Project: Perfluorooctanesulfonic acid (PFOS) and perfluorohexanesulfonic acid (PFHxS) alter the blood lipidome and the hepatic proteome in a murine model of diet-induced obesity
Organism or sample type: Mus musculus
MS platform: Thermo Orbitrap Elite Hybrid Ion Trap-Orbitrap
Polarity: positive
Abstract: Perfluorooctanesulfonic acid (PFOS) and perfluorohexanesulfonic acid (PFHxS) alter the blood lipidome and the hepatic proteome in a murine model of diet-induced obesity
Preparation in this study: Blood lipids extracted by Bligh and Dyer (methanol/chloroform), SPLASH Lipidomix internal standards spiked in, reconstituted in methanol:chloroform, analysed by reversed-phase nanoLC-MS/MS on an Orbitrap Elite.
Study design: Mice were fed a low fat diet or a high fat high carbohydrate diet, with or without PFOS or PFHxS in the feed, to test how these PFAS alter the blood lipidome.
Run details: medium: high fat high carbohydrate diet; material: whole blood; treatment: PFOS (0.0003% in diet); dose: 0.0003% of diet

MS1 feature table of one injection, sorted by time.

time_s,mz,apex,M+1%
181,1072.307,1.0e3,-
181,614.179,8.6e2,-
181,653.143,8.4e2,-
181,855.206,7.3e2,-
181,1074.307,7.0e2,67
182,470.098,1.5e3,-
182,776.232,7.6e2,-
182,413.057,7.3e2,-
182,431.892,7.1e2,-
185,615.139,2.2e3,-
185,392.288,1.8e3,-
185,550.217,1.1e3,50
185,395.062,9.1e2,-
185,481.154,7.1e2,-
185,555.173,6.3e2,-
185,433.089,6.3e2,-
185,480.727,6.2e2,-
185,477.213,6.0e2,-
189,542.120,2.6e3,-
189,394.082,1.8e3,-
189,758.222,1.4e3,54
189,469.106,7.7e2,-
189,483.076,6.4e2,-
192,469.081,7.5e2,-
192,350.987,7.0e2,-
192,689.158,6.8e2,-
194,395.080,1.8e3,-
194,452.870,1.7e3,-
196,601.087,1.1e3,-
196,617.137,6.7e2,-
196,637.093,6.1e2,-
199,839.782,8.3e2,-
201,618.830,6.1e2,-
203,418.772,9.2e2,-
204,850.251,4.9e3,62
205,816.215,1.8e3,-
205,822.766,9.4e2,-
205,1037.270,8.0e2,84
207,692.808,7.6e2,-
207,461.877,6.6e2,-
208,622.836,1.1e3,-
208,719.827,1.1e3,-
208,804.804,9.8e2,-
208,447.877,8.1e2,-
208,362.900,7.2e2,-
208,464.150,7.1e2,-
208,505.836,6.7e2,-
208,798.787,6.5e2,-
208,523.140,6.3e2,-
210,634.849,1.7e3,-
210,628.832,1.4e3,-
210,849.784,1.0e3,-
210,855.802,1.0e3,-
210,532.855,9.8e2,-
210,498.874,9.7e2,-
210,985.759,8.6e2,-
210,940.778,8.0e2,-
210,413.897,7.6e2,-
210,617.833,7.1e2,-
210,753.808,6.7e2,-
211,770.824,1.5e3,-
211,764.807,1.4e3,-
211,549.872,1.3e3,-
211,713.810,1.3e3,-
211,583.852,1.1e3,-
211,991.776,8.4e2,-
211,641.810,8.3e2,-
211,668.829,8.2e2,-
211,934.763,6.6e2,-
211,873.763,6.2e2,-
211,958.740,6.0e2,-
213,685.846,2.3e3,-
213,900.781,1.4e3,-
213,906.798,1.3e3,-
213,1036.756,9.2e2,-
213,1042.773,8.4e2,-
213,607.830,6.8e2,-
213,879.780,6.1e2,-
214,679.829,2.1e3,-
214,951.779,2.0e3,-
214,815.804,1.6e3,-
214,743.805,7.8e2,-
214,707.814,6.6e2,-
216,1178.749,6.3e2,-
217,594.852,1.7e3,-
218,1087.754,9.8e2,-
218,652.810,7.7e2,-
218,860.786,6.8e2,-
220,787.780,1.1e3,-
221,606.825,8.0e2,-
221,600.808,6.8e2,-
221,758.810,6.6e2,-
221,872.759,6.2e2,-
221,522.853,6.1e2,-
223,651.805,1.1e3,-
223,657.823,9.8e2,-
223,742.800,9.0e2,-
223,736.782,9.0e2,-
223,702.804,8.1e2,-
224,521.848,7.4e2,-
224,1223.730,7.1e2,-
226,394.301,1.7e3,-
226,372.319,8.7e2,-
226,614.179,7.8e2,-
227,793.797,1.2e3,-
229,1280.745,7.6e2,-
229,838.778,6.7e2,-
229,447.346,6.1e2,-
230,414.270,3.4e3,-
230,923.756,7.6e2,-
230,567.833,6.2e2,-
232,1037.270,7.5e2,99
232,538.858,7.4e2,-
232,855.207,6.4e2,-
236,456.864,8.9e2,-
239,733.904,7.0e2,-
240,371.315,3.1e3,-
240,869.879,1.2e3,-
240,711.821,7.2e2,-
240,1005.854,6.7e2,-
243,518.969,9.0e2,-
243,603.946,8.2e2,-
244,654.943,1.1e3,-
244,739.921,1.0e3,-
244,920.876,8.1e2,-
244,566.828,7.0e2,-
245,608.210,6.7e2,-
248,432.885,5.4e3,-
248,428.891,4.0e3,-
248,454.867,1.8e3,-
248,436.879,9.4e2,-
248,824.898,7.6e2,-
248,688.923,6.9e2,-
248,467.971,6.6e2,-
248,1056.852,6.3e2,-
249,790.918,9.2e2,-
249,1011.871,8.0e2,-
249,425.215,6.8e2,-
249,1141.830,6.2e2,-
251,875.896,1.1e3,-
251,1147.845,6.3e2,-
251,466.140,6.2e2,-
253,648.926,8.0e2,-
254,363.022,7.9e2,-
256,926.893,9.5e2,-
256,784.901,8.0e2,-
256,1062.868,6.2e2,-
258,703.866,7.0e2,-
258,524.134,6.4e2,-
260,1168.746,8.5e2,-
260,1188.754,6.8e2,-
264,762.819,7.5e2,-
264,637.093,6.1e2,-
267,1512.696,9.1e2,-
267,1253.725,7.7e2,-
267,787.780,6.5e2,-
271,1325.723,1.8e3,-
273,1370.705,7.0e2,-
274,454.867,2.4e3,-
274,456.864,9.6e2,-
274,436.880,8.0e2,-
274,1086.761,6.0e2,-
276,428.891,5.4e3,-
276,434.882,4.5e3,-
276,452.870,3.3e3,-
276,450.873,2.0e3,-
278,898.794,6.3e2,-
282,1081.758,7.5e2,-
282,512.873,6.7e2,-
286,1005.776,1.2e3,-
286,1234.729,1.1e3,-
286,847.797,6.9e2,-
286,1137.756,6.7e2,-
286,424.897,6.4e2,-
287,481.834,1.2e3,-
287,918.802,8.4e2,-
287,844.795,6.5e2,-
287,522.852,6.4e2,-
287,725.831,6.2e2,-
287,597.133,6.2e2,-
288,871.824,9.5e2,-
288,1111.792,8.7e2,-
288,922.821,7.5e2,-
288,929.773,6.5e2,-
288,743.804,6.4e2,-
288,983.772,6.2e2,83
291,1189.747,2.6e3,-
291,1054.777,9.0e2,-
291,1132.734,8.3e2,-
291,1025.734,6.7e2,-
291,1007.798,6.7e2,-
291,488.872,6.1e2,-
292,711.822,9.1e2,-
292,521.118,8.2e2,-
292,1162.730,7.7e2,-
292,608.210,6.9e2,-
294,906.797,7.6e2,-
294,1416.719,7.4e2,-
294,920.799,6.8e2,-
294,770.822,6.5e2,-
296,838.779,6.2e2,-
296,797.798,6.1e2,-
297,1060.735,9.4e2,-
297,894.785,7.5e2,-
297,890.234,6.3e2,-
297,528.068,6.3e2,-
299,969.799,7.9e2,-
299,1217.733,7.5e2,-
299,1223.729,7.2e2,-
299,775.807,6.6e2,-
302,705.804,6.6e2,-
303,389.112,1.0e3,-
303,786.846,9.6e2,-
303,1110.711,6.7e2,-
303,464.150,6.2e2,-
305,1037.270,1.7e3,85
305,476.199,6.8e2,-
306,850.251,5.5e3,74
306,815.214,3.7e3,73
306,452.870,3.7e3,-
306,454.867,2.8e3,-
306,776.232,1.2e3,79
306,436.879,1.2e3,-
306,1072.308,1.2e3,106
306,1040.269,9.4e2,59
306,433.889,7.7e2,-
306,508.083,7.0e2,-
306,655.122,6.8e2,-
306,614.178,6.0e2,-
307,393.297,5.4e3,-
307,431.891,9.7e2,-
307,963.251,6.1e2,-
309,371.315,2.4e3,29
309,392.288,1.5e3,-
310,469.329,8.8e2,-
310,1105.774,8.2e2,-
312,735.848,7.0e2,-
313,793.797,9.6e2,-
316,788.785,9.0e2,-
316,385.153,6.9e2,-
316,651.790,6.4e2,-
316,388.128,6.3e2,-
318,432.068,7.0e2,-
319,1223.730,9.8e2,-
320,918.802,8.7e2,-
322,929.773,7.3e2,-
323,1009.797,6.7e2,-
325,452.870,7.4e3,-
325,428.891,6.8e3,-
325,454.867,5.6e3,-
325,450.873,3.9e3,-
329,413.057,6.5e2,-
332,1001.782,7.5e2,-
332,898.794,6.4e2,-
332,366.800,6.1e2,-
332,1253.725,6.0e2,-
334,1162.730,7.3e2,-
338,572.845,8.5e2,-
338,1132.734,6.1e2,-
339,879.779,6.9e2,-
341,850.250,2.2e3,-
341,852.249,1.3e3,-
341,687.201,7.6e2,-
341,624.236,7.3e2,-
343,549.871,9.2e2,-
343,372.319,6.3e2,-
343,889.759,6.1e2,-
344,454.867,2.7e3,-
344,456.864,1.3e3,-
344,1247.708,6.6e2,-
344,651.790,6.3e2,-
346,395.062,8.7e2,-
347,425.215,6.3e2,-
350,1056.773,7.0e2,-
351,375.077,7.5e2,-
351,1161.709,6.6e2,-
353,741.195,5.7e3,61
353,521.118,1.9e3,-
353,725.164,1.1e3,-
353,448.099,8.6e2,-
353,449.096,7.0e2,-
353,637.093,6.0e2,-
357,702.803,6.8e2,-
357,442.301,6.4e2,-
359,544.118,6.2e2,-
360,690.829,7.5e2,-
360,447.346,7.1e2,-
362,653.143,1.4e3,-
362,670.174,1.3e3,-
362,534.191,6.1e2,-
365,844.794,8.1e2,-
366,922.820,7.2e2,-
368,374.102,1.4e3,-
368,350.987,6.5e2,-
369,1319.707,8.9e2,-
369,689.158,8.2e2,-
369,906.798,6.1e2,-
369,512.874,6.1e2,-
370,617.137,6.3e2,-
378,624.236,6.3e2,-
378,758.811,6.1e2,-
381,815.214,6.4e3,52
381,787.781,8.0e2,-
381,1007.798,6.5e2,-
381,402.981,6.4e2,-
382,509.874,2.3e3,-
382,424.897,1.7e3,-
382,826.804,1.2e3,-
382,702.787,1.0e3,-
382,690.829,8.9e2,-
382,652.810,8.0e2,-
382,639.832,6.9e2,-
382,649.850,6.4e2,-
384,469.329,8.1e2,-
384,770.823,7.8e2,-
384,712.821,6.0e2,-
385,890.233,8.9e2,-
385,450.113,6.7e2,-
387,1280.743,1.2e3,-
387,939.790,6.3e2,-
389,452.870,3.6e3,-
389,898.794,6.2e2,-
391,760.219,6.0e2,-
392,850.251,6.9e3,-
392,852.248,3.7e3,-
392,735.848,7.1e2,-
392,939.765,6.2e2,-
395,1081.758,8.5e2,-
395,652.869,7.7e2,-
395,1247.708,6.7e2,-
395,879.779,6.1e2,-
395,1161.709,6.1e2,-
398,452.870,1.8e3,-
398,450.873,7.3e2,-
398,1007.798,7.1e2,-
398,1202.727,7.1e2,-
400,1110.711,8.7e2,-
400,796.799,6.5e2,-
400,375.101,6.2e2,-
401,1416.719,8.7e2,-
401,1168.746,7.5e2,-
401,742.800,6.9e2,-
401,1217.734,6.8e2,-
404,923.738,6.1e2,-
405,1512.696,7.8e2,-
405,1229.746,7.7e2,-
405,978.756,6.7e2,-
405,1132.757,6.6e2,-
407,1253.725,7.3e2,-
407,838.761,7.3e2,-
407,1056.773,7.3e2,-
407,996.759,7.3e2,-
407,1190.752,6.1e2,-
408,1144.767,1.9e3,-
410,1120.747,7.1e2,-
410,1042.774,6.5e2,-
410,743.804,6.4e2,-
411,1117.749,1.1e3,-
416,889.233,5.4e3,-
416,725.164,2.0e3,-
416,521.118,1.1e3,-
416,597.133,8.0e2,-
424,428.891,7.1e3,9
424,452.870,5.8e3,-
424,454.867,4.3e3,-
424,450.873,3.0e3,-
424,456.865,1.8e3,-
424,1223.729,8.2e2,-
424,1246.687,8.1e2,-
428,560.872,7.4e3,-
428,690.829,9.3e2,-
428,528.069,7.0e2,-
428,848.794,7.0e2,-
428,373.900,6.2e2,-
430,424.897,1.8e3,-
430,793.797,8.3e2,-
430,431.917,8.0e2,-
430,512.874,7.5e2,-
430,655.122,7.2e2,-
430,711.822,6.9e2,-
430,482.855,6.3e2,-
430,687.201,6.3e2,-
431,432.068,6.6e2,-
433,469.329,7.0e2,-
433,1455.683,6.8e2,-
435,1138.750,1.9e3,-
435,879.779,7.4e2,-
435,375.101,6.4e2,-
437,464.150,6.7e2,-
440,452.870,5.1e3,-
440,454.867,3.4e3,-
440,756.802,7.7e2,-
440,894.785,6.3e2,-
441,450.873,2.1e3,-
441,431.891,1.5e3,-
441,436.879,1.2e3,-
441,890.234,6.2e2,-
448,1058.795,7.3e2,-
448,1247.708,7.2e2,-
448,922.820,6.2e2,-
